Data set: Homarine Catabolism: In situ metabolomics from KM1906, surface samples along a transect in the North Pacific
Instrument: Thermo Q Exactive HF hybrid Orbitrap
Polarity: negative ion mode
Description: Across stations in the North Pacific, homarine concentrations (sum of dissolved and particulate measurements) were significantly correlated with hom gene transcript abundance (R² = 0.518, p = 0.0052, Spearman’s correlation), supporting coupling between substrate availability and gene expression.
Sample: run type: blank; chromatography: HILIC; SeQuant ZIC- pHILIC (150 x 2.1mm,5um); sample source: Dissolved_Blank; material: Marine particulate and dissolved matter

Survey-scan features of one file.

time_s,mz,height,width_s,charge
705,232.924,2.2e6,216,-
706,211.911,3.2e5,11,-
707,106.040,2.3e6,4,-
707,96.976,8.2e5,103,-
708,109.040,5.8e5,6,-
708,83.024,5.2e5,8,-
708,132.056,3.7e5,6,-
709,172.957,1.2e7,238,-
709,154.946,3.7e6,23,-
709,194.939,1.2e6,190,-
711,61.987,2.5e6,16,-
711,61.017,7.7e5,5,-
711,156.943,3.3e5,256,-
714,233.924,3.9e5,181,-
715,65.013,4.0e5,7,-
716,95.979,1.1e6,7,-
717,154.946,3.8e6,6,-
718,61.017,3.9e5,5,-
719,61.001,3.5e5,12,-
720,95.979,1.1e6,4,-
729,154.946,3.3e6,85,-
734,116.927,3.3e5,101,-
737,61.017,5.5e5,5,-
738,61.987,2.3e6,4,-
739,106.040,2.0e6,9,-
739,107.035,7.0e5,4,-
742,165.018,3.2e5,17,-
743,95.979,9.6e5,18,-
746,61.987,2.2e6,12,-
747,375.131,7.9e5,16,-
748,353.149,5.3e6,15,-
748,352.146,7.7e5,15,-
748,416.145,3.5e5,15,-
748,77.053,3.3e5,12,-
749,121.043,5.5e6,13,1
751,95.979,8.2e5,48,-
753,61.987,2.2e6,4,-
754,171.015,1.3e6,16,-
758,61.001,3.8e5,14,-
764,132.056,5.3e5,5,-
768,100.984,4.0e5,303,-
769,80.964,7.7e5,35,-
769,210.059,3.3e5,28,-
770,106.040,3.0e6,5,1
770,107.035,8.4e5,4,-
770,109.040,8.0e5,7,-
770,132.056,6.7e5,7,-
770,83.024,6.2e5,4,-
770,145.051,4.1e5,13,-
770,163.062,3.7e5,4,-
770,92.024,3.7e5,4,-
770,136.051,3.3e5,5,-
770,148.051,3.3e5,7,-
771,228.932,4.9e5,70,-
773,61.987,2.3e6,21,-
776,61.017,4.0e5,4,-
776,211.912,3.8e5,7,-
779,61.987,2.0e6,4,-
780,162.959,5.4e5,99,-
781,188.939,3.7e5,82,-
781,133.013,3.2e5,13,-
783,61.017,6.7e5,11,-
786,61.017,4.4e5,19,-
787,106.040,3.1e6,7,1
787,132.056,6.0e5,8,-
787,109.040,6.0e5,12,-
787,91.029,4.4e5,8,-
787,145.051,4.1e5,11,-
787,133.013,3.2e5,9,-
788,83.024,5.2e5,6,-
789,61.001,4.6e5,72,-
793,107.035,7.7e5,9,-
798,95.979,8.1e5,139,-
800,90.970,4.2e5,217,-
804,107.035,9.8e5,11,-
804,61.017,5.2e5,6,-
804,91.029,4.5e5,21,-
804,145.051,4.3e5,5,-
804,65.013,3.7e5,6,-
808,61.987,2.0e6,11,-
810,83.024,6.0e5,12,-
824,61.987,1.9e6,20,-
825,106.040,3.0e6,5,1
825,107.035,9.9e5,5,-
825,145.051,5.1e5,6,-
825,91.029,3.9e5,5,-
832,200.986,5.2e6,18,1
836,80.964,5.6e5,64,-
838,76.969,9.4e5,52,-
839,61.987,1.8e6,14,-
841,106.040,1.5e6,7,-
841,61.017,5.2e5,14,-
841,107.035,3.8e5,7,-
841,211.912,3.3e5,14,-
848,61.001,4.0e5,22,-
851,106.040,2.5e6,3,-
851,107.035,7.6e5,4,-
851,109.040,6.4e5,11,-
851,132.056,4.8e5,5,-
851,91.029,4.1e5,4,-
851,288.950,3.5e5,12,-
852,262.953,4.4e5,10,-
853,88.987,2.6e6,12,1
856,138.970,1.0e6,12,-
857,238.891,3.3e5,21,-
858,106.040,2.0e6,8,-
861,61.017,6.3e5,7,-
862,62.996,8.7e6,1317,-
862,211.912,4.1e5,7,-
863,106.040,2.0e6,4,-
863,174.937,1.5e6,15,-
863,61.017,4.5e5,17,-
864,194.927,9.0e6,11,-
865,96.959,4.1e7,16,-
865,98.955,1.9e6,11,-
865,196.923,7.9e5,11,-
865,336.859,4.7e5,15,-
865,132.056,4.1e5,5,-
866,216.909,2.0e6,18,-
866,98.963,4.2e5,15,-
866,61.001,4.2e5,9,-
866,97.958,3.4e5,15,-
868,118.941,1.1e6,22,-
869,106.040,2.5e6,7,-
870,252.915,6.6e5,20,-
870,348.903,4.2e5,21,1
871,270.926,1.2e6,21,-
873,80.964,5.5e5,10,-
874,61.987,1.5e6,14,-
874,83.024,8.1e5,4,-
874,68.013,3.7e5,4,-
874,145.051,3.7e5,7,-
875,61.001,3.7e5,21,-
879,106.040,3.4e6,6,1
879,107.035,1.1e6,8,-
879,109.040,9.5e5,9,-
879,132.056,7.5e5,9,-
879,91.029,5.5e5,12,-
879,148.051,4.0e5,4,-
879,65.013,3.7e5,5,-
879,92.024,3.2e5,10,-
884,172.957,3.6e6,51,-
884,61.987,1.7e6,13,-
884,154.946,9.9e5,59,-
884,96.976,4.3e5,68,-
885,232.924,5.7e5,49,-
887,173.957,3.4e5,41,-
888,61.017,4.2e5,9,-
888,211.912,3.9e5,7,-
889,61.987,1.5e6,19,-
890,116.927,5.1e5,20,-
893,106.040,2.8e6,9,-
893,132.056,4.7e5,10,-
894,116.927,8.8e5,4,-
897,61.001,3.8e5,28,-
898,107.035,1.0e6,11,-
898,83.024,7.9e5,9,-
898,65.013,5.1e5,4,-
898,145.051,4.6e5,4,-
898,68.013,3.5e5,8,-
898,122.035,3.2e5,9,-
898,136.051,3.2e5,4,-
899,76.969,7.9e5,8,-
899,61.017,4.6e5,11,-
907,61.987,1.4e6,7,-
910,61.017,6.2e5,7,-
910,211.912,3.2e5,8,-
913,61.001,4.1e5,63,-
914,61.987,1.4e6,5,-
914,195.905,3.5e5,106,-
917,194.905,2.0e6,106,-
919,106.040,1.8e6,9,-
919,258.921,3.2e5,182,-
924,106.040,3.0e6,3,-
924,107.035,9.8e5,4,-
924,109.040,8.0e5,4,-
924,132.056,6.3e5,4,-
924,145.051,4.5e5,6,-
927,65.013,3.4e5,7,-
940,272.883,5.7e5,108,-
941,61.987,1.4e6,22,-
941,61.996,7.7e5,25,-
945,61.017,6.8e5,11,-
955,107.035,6.3e5,17,-
955,61.017,5.4e5,6,-
955,132.056,4.8e5,16,-
960,61.987,1.2e6,15,-
963,83.024,8.8e5,7,-
963,61.017,6.2e5,9,-
964,211.911,4.2e5,9,-
965,80.964,6.3e5,107,-
965,214.080,5.6e5,583,-
965,210.059,4.1e5,15,-
967,109.040,8.9e5,8,-
967,107.035,7.8e5,7,-
967,91.029,5.4e5,7,-
967,132.056,4.5e5,14,-
967,145.051,3.3e5,9,-
970,61.996,8.8e5,41,-
973,76.969,7.3e5,87,-
